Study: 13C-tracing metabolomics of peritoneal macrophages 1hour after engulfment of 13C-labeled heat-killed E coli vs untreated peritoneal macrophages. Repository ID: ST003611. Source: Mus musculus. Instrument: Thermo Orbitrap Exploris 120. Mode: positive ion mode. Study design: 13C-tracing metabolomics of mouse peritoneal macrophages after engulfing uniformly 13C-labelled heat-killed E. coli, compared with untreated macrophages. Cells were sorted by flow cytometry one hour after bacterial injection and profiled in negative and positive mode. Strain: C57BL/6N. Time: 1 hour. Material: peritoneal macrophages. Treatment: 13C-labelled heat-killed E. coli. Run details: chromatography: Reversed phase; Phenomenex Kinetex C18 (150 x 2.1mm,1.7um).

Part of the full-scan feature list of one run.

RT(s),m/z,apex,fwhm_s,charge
169,79.029,1.0e5,52,-
170,391.333,6.5e4,12,-
170,357.147,5.7e5,7,1
170,774.544,5.3e5,20,-
170,553.390,5.1e5,5,1
170,531.408,2.3e5,5,1
170,385.333,1.8e5,39,-
170,111.522,1.6e5,15,-
170,778.576,1.4e5,27,-
170,425.135,1.1e5,4,-
170,524.372,7.9e4,7,-
170,822.637,6.5e4,14,-
170,726.542,1.3e5,16,-
170,333.300,2.1e5,2,1
170,110.522,1.1e5,4,-
171,377.229,2.8e5,1,1
171,399.211,2.6e5,2,1
171,80.037,3.5e5,95,-
171,596.510,5.9e4,3,-
172,431.183,7.2e5,2,1
172,775.547,2.9e5,18,-
172,409.201,2.5e5,2,-
172,87.092,1.1e6,1,-
172,368.425,9.9e5,5,1
172,128.118,8.5e5,2,-
172,126.103,7.5e5,1,-
172,97.076,7.2e5,1,-
172,101.071,6.8e5,1,-
172,111.092,6.3e5,1,-
172,112.087,4.7e5,1,-
172,122.071,3.1e5,1,-
172,70.065,1.7e5,2,-
172,72.081,1.4e5,1,-
172,109.076,1.3e5,3,-
172,796.526,1.2e5,17,-
172,764.522,8.9e4,11,-
172,123.079,3.1e5,2,-
172,176.120,1.9e5,1,-
172,142.098,1.2e5,2,-
172,96.068,1.1e5,6,-
173,297.290,8.8e4,1,-
173,727.547,7.0e4,18,-
173,110.071,1.2e6,3,1
173,330.246,4.0e5,2,1
173,140.082,3.8e5,6,-
173,99.092,3.8e5,2,-
173,107.061,1.2e5,9,-
173,152.082,6.5e4,6,-
173,779.579,7.0e4,25,-
174,480.309,1.3e5,5,1
174,797.530,8.4e4,19,-
174,174.128,1.5e5,94,-
174,232.182,1.1e5,2,-
174,557.439,6.4e4,3,-
175,282.279,8.9e5,2,1
175,176.093,6.8e4,6,-
175,99.056,1.3e6,1,-
175,124.087,1.3e6,1,-
175,113.071,1.2e6,1,-
175,126.103,1.0e6,2,1
175,97.076,8.8e5,1,-
175,111.092,8.0e5,1,-
175,112.087,6.7e5,2,-
175,153.114,6.1e5,2,-
175,151.098,3.6e5,6,-
175,165.113,3.5e5,3,-
175,167.129,3.5e5,4,-
175,155.129,3.3e5,2,-
175,113.108,3.1e5,1,-
175,140.118,2.7e5,2,-
175,138.103,2.7e5,6,-
175,149.082,2.3e5,5,-
175,169.145,2.1e5,4,-
175,152.118,1.8e5,4,-
175,179.129,1.8e5,4,-
175,95.061,1.7e5,5,-
175,179.093,1.7e5,5,-
175,150.103,1.5e5,3,-
175,194.140,1.5e5,5,-
175,181.145,1.3e5,5,-
175,180.124,1.2e5,4,-
175,777.563,1.1e5,41,-
175,119.082,1.1e5,5,-
175,196.156,1.1e5,6,-
175,175.098,1.1e5,5,-
175,125.071,1.0e5,5,-
175,160.074,9.5e4,3,-
175,142.134,8.6e4,3,-
175,202.109,8.5e4,12,-
175,169.108,7.2e4,5,-
175,204.124,6.7e4,8,-
175,164.118,6.4e4,3,-
175,121.064,5.9e4,3,-
175,161.082,2.0e5,5,-
175,76.039,1.1e5,5,-
175,167.093,1.0e5,3,-
175,383.101,7.8e4,2,-
175,200.093,7.0e4,6,-
175,793.527,6.9e4,3,-
175,188.093,6.7e4,8,-
176,457.350,1.8e5,2,1
176,356.262,9.1e4,2,-
176,716.553,7.9e4,2,-
176,513.413,6.0e4,3,-
177,124.087,1.0e6,2,-
177,99.056,8.4e5,2,-
177,113.071,5.9e5,1,-
177,97.076,5.5e5,1,-
177,408.368,1.7e5,5,1
177,110.522,9.4e4,3,-
177,101.071,6.3e5,2,-
177,111.092,3.8e5,1,-
177,110.071,9.5e5,2,-
177,101.035,6.3e5,6,-
177,369.298,5.9e5,4,1
177,392.373,6.5e4,2,-
177,364.342,1.8e5,3,1
177,672.526,1.0e5,2,1
178,325.271,1.3e5,2,-
178,677.481,6.1e4,1,-
178,110.522,1.1e5,1,-
178,628.500,1.6e5,2,1
178,447.347,9.7e4,4,-
178,633.455,9.2e4,2,-
179,99.056,9.6e5,2,-
179,124.087,9.1e5,2,-
179,113.071,7.3e5,2,-
179,469.329,6.1e4,3,-
179,110.071,6.3e5,2,-
179,708.512,6.0e5,10,1
179,128.118,5.7e5,2,-
179,97.076,5.6e5,2,-
179,663.454,5.5e5,13,-
179,111.092,4.8e5,2,-
179,101.071,4.7e5,2,-
179,153.113,4.1e5,5,-
179,584.474,2.7e5,1,1
179,589.429,1.7e5,2,1
179,80.504,7.2e4,21,-
180,776.560,2.3e5,29,-
180,753.563,2.1e5,51,-
180,226.180,1.7e5,1,-
180,408.308,1.0e5,1,-
180,228.196,1.0e5,2,-
180,540.447,3.1e5,2,1
180,545.403,2.0e5,2,1
181,726.537,1.4e5,21,-
181,501.376,3.3e5,2,1
181,270.279,7.8e4,2,-
181,496.421,2.4e5,2,1
181,768.492,7.9e4,27,-
181,665.461,6.3e4,13,-
182,457.350,4.2e5,2,1
182,452.395,1.8e5,2,-
182,680.481,6.1e5,13,-
182,413.324,3.8e5,5,1
183,97.076,6.4e5,3,-
183,681.484,3.2e5,11,-
183,415.188,1.8e5,2,-
183,393.206,1.7e5,2,-
183,372.166,7.6e4,4,-
183,142.134,6.0e4,4,-
183,706.497,2.1e5,8,1
183,439.150,8.7e4,4,-
183,369.298,3.3e5,2,1
183,228.196,1.7e5,2,-
183,364.342,1.1e5,2,-
183,110.522,1.0e5,3,-
183,226.180,1.0e5,2,-
183,244.191,1.0e5,2,-
184,371.163,4.3e5,4,-
184,664.457,2.5e5,13,-
184,756.552,8.6e5,2,1
184,754.536,7.5e5,2,1
184,768.589,4.5e5,2,1
184,832.584,3.0e5,2,1
184,460.280,1.9e5,6,-
184,740.557,1.7e5,2,1
184,818.605,1.0e5,2,1
184,86.952,1.0e5,2,-
184,726.463,9.1e4,10,1
184,76.160,8.5e4,6,-
184,742.538,8.5e4,2,1
184,856.584,7.6e4,2,1
184,802.537,6.5e4,3,-
184,682.487,6.5e4,13,-
184,843.515,6.3e4,16,-
184,714.542,6.3e4,2,-
184,136.048,5.9e4,3,-
185,746.510,4.9e5,21,1
185,806.568,3.4e5,2,1
185,728.521,2.4e5,2,1
185,816.589,1.9e5,2,1
185,140.068,1.7e5,3,-
185,830.568,1.7e5,2,1
185,804.553,1.3e5,2,1
185,798.542,1.2e5,3,1
185,742.573,1.2e5,2,1
185,767.576,8.8e4,2,-
185,792.589,8.7e4,2,1
185,858.600,8.6e4,2,1
185,790.575,8.1e4,2,-
185,842.604,6.0e4,3,1
185,438.298,6.0e5,7,1
185,587.413,6.7e4,1,-
186,87.092,1.3e6,2,-
186,110.071,1.2e6,2,1
186,113.071,1.0e6,2,-
186,128.118,9.9e5,2,1
186,126.103,9.4e5,2,1
186,97.076,9.0e5,2,1
186,101.071,7.5e5,2,-
186,111.092,6.9e5,2,1
186,112.087,5.9e5,2,-
186,153.113,5.8e5,3,-
186,101.035,4.8e5,1,-
186,163.098,4.4e5,3,-
186,122.071,4.4e5,3,-
186,140.082,3.8e5,1,-
186,123.079,3.6e5,1,-
186,151.098,3.6e5,2,-
186,99.092,3.3e5,2,-
186,136.087,2.7e5,2,-
186,138.103,2.6e5,2,-
186,74.060,2.2e5,2,-
186,95.061,2.2e5,2,-
186,129.066,2.0e5,2,-
186,131.082,2.0e5,2,-
186,149.082,1.8e5,3,-
186,98.072,1.5e5,2,-
186,115.050,1.4e5,3,-
186,96.068,1.4e5,1,-
186,107.061,1.4e5,1,-
186,76.039,1.3e5,1,-
186,109.076,1.2e5,2,-
186,150.103,9.6e4,3,-
186,142.098,9.5e4,3,-
186,137.082,9.0e4,2,-
186,121.064,7.1e4,1,-
186,154.097,6.2e4,5,-
186,117.066,6.1e4,3,-
187,155.129,2.5e5,3,-
187,113.108,2.2e5,2,-
187,70.065,1.5e5,2,-
187,152.118,1.4e5,2,-
187,154.134,1.1e5,3,-
187,101.108,1.1e5,2,-
187,125.107,1.1e5,2,-
187,114.103,9.8e4,2,-
187,119.082,7.7e4,3,-
187,72.081,9.8e4,2,-
187,499.361,6.4e4,1,-
187,455.334,5.8e4,1,-
188,110.522,9.2e4,3,-
188,328.321,7.5e4,2,-
189,546.488,1.1e5,9,1
190,87.092,1.3e6,2,-
190,99.056,1.3e6,1,-
190,128.118,1.1e6,2,-
190,110.071,1.1e6,2,-
190,126.103,9.1e5,2,-
190,97.076,8.7e5,2,-
190,113.071,8.3e5,2,-
190,111.092,7.6e5,2,1
190,101.071,7.2e5,2,-
190,112.087,6.0e5,2,-
190,122.071,3.4e5,2,-
190,151.098,3.4e5,2,-
190,123.079,3.2e5,2,-
190,99.092,3.1e5,2,-
190,138.103,3.0e5,2,-
190,113.108,2.6e5,2,-
190,344.262,2.4e5,2,1
190,149.082,1.9e5,2,-
190,194.140,1.8e5,2,-
190,125.107,1.7e5,1,-
190,114.103,1.6e5,2,-
190,109.076,1.4e5,2,-
190,137.082,1.0e5,2,-
190,96.068,9.4e4,2,-
190,139.098,6.9e4,1,-
190,814.536,6.5e4,19,-
190,735.996,6.2e4,2,2
191,713.983,9.3e4,2,2
192,686.542,7.7e4,2,1
192,691.970,1.1e5,2,2
192,689.493,8.8e4,2,2
192,85.076,9.7e5,1,-
192,792.554,2.0e5,28,-
192,464.314,2.0e5,8,1
192,471.366,1.8e5,3,1
193,370.277,1.1e5,2,-
193,633.151,4.7e5,2,1
193,628.195,4.4e5,2,1
193,72.081,1.1e5,2,-
193,385.179,1.0e5,4,-
193,647.472,7.6e4,2,-
193,656.227,7.4e4,2,1
193,110.071,1.2e6,2,1
193,126.103,1.2e6,2,-
193,97.076,9.1e5,2,-
193,111.092,8.5e5,2,1
193,101.071,8.3e5,2,-
193,112.087,7.1e5,2,-
193,153.113,6.0e5,2,1
193,99.092,3.8e5,3,-
193,138.103,3.2e5,2,-
193,113.108,2.8e5,2,-
193,140.118,2.2e5,3,-
193,142.098,1.5e5,2,-
193,76.039,1.2e5,2,-
193,642.516,1.2e5,2,-
193,107.061,1.0e5,4,-
193,667.479,9.9e4,2,2
193,672.435,8.6e4,1,2
193,486.296,5.7e4,9,-
193,124.087,1.2e6,2,1
193,99.056,1.0e6,2,-
193,113.071,6.3e5,2,1
193,101.035,5.4e5,2,-
193,122.071,3.7e5,2,-
193,123.079,2.7e5,2,-
193,115.050,1.6e5,2,-
193,669.957,1.6e5,2,2
193,96.068,1.0e5,2,-
193,108.068,6.6e4,3,-
194,95.061,1.6e5,2,-
194,650.422,7.3e4,2,2
194,127.123,5.9e4,2,-
194,647.944,1.7e5,2,2
194,603.445,9.4e4,2,1
194,202.078,1.2e6,4,-
194,645.466,1.3e5,2,2
194,598.489,1.3e5,2,1
194,90.977,1.1e6,25,-
195,625.931,2.3e5,2,2
195,623.453,1.8e5,2,2
195,554.463,1.8e5,2,1
195,559.418,1.4e5,2,1
195,628.408,9.2e4,2,2
195,110.522,7.8e4,1,-
195,327.093,7.6e4,2,-
195,793.559,9.2e4,24,-
196,603.918,2.9e5,2,2
196,515.392,2.1e5,2,1
196,601.440,1.8e5,2,2
196,606.395,1.2e5,2,2
196,510.437,1.7e5,2,1
197,750.586,7.8e4,6,-
197,110.071,7.9e5,2,-
197,124.087,7.6e5,2,-
197,97.076,7.0e5,2,-
197,99.056,6.6e5,2,-
197,101.071,5.5e5,2,-
197,113.071,5.3e5,2,-
197,111.092,4.6e5,2,-
197,471.366,2.5e5,2,1
197,466.410,1.2e5,2,-
197,581.904,2.9e5,2,2
197,579.427,2.0e5,2,2
197,584.382,1.2e5,2,2
197,111.522,9.2e4,9,-
198,427.339,2.8e5,2,1
198,385.179,1.1e5,5,1
198,422.384,8.3e4,3,-
198,113.071,1.0e6,1,-
198,123.079,3.2e5,3,-
198,138.103,3.2e5,2,-
198,140.118,2.6e5,2,-
198,95.061,2.2e5,1,-
198,114.103,2.1e5,3,-
198,125.107,2.0e5,2,-
198,557.413,1.9e5,2,2
198,562.369,1.6e5,2,2
198,98.072,1.4e5,2,-
198,107.061,1.3e5,3,-
198,125.071,9.5e4,2,-
198,233.151,7.5e4,2,-
198,200.093,6.8e4,3,-
198,156.150,6.6e4,2,-
198,115.123,6.5e4,4,-
198,195.160,6.0e4,3,-
198,128.118,1.3e6,2,-
198,126.103,1.1e6,2,-
198,110.071,1.0e6,1,-
198,97.076,9.7e5,1,-
198,111.092,8.0e5,1,-
198,101.071,7.4e5,1,-
198,112.087,7.1e5,2,-
198,153.113,6.6e5,2,-
198,101.035,4.5e5,3,-
198,163.098,4.1e5,2,-
198,99.092,3.9e5,2,-
198,122.071,3.8e5,2,-
198,167.129,3.7e5,2,-
198,151.098,3.6e5,2,-
198,165.113,3.5e5,2,-
198,155.129,3.3e5,2,-
198,559.891,3.0e5,2,2
198,113.108,2.8e5,1,-
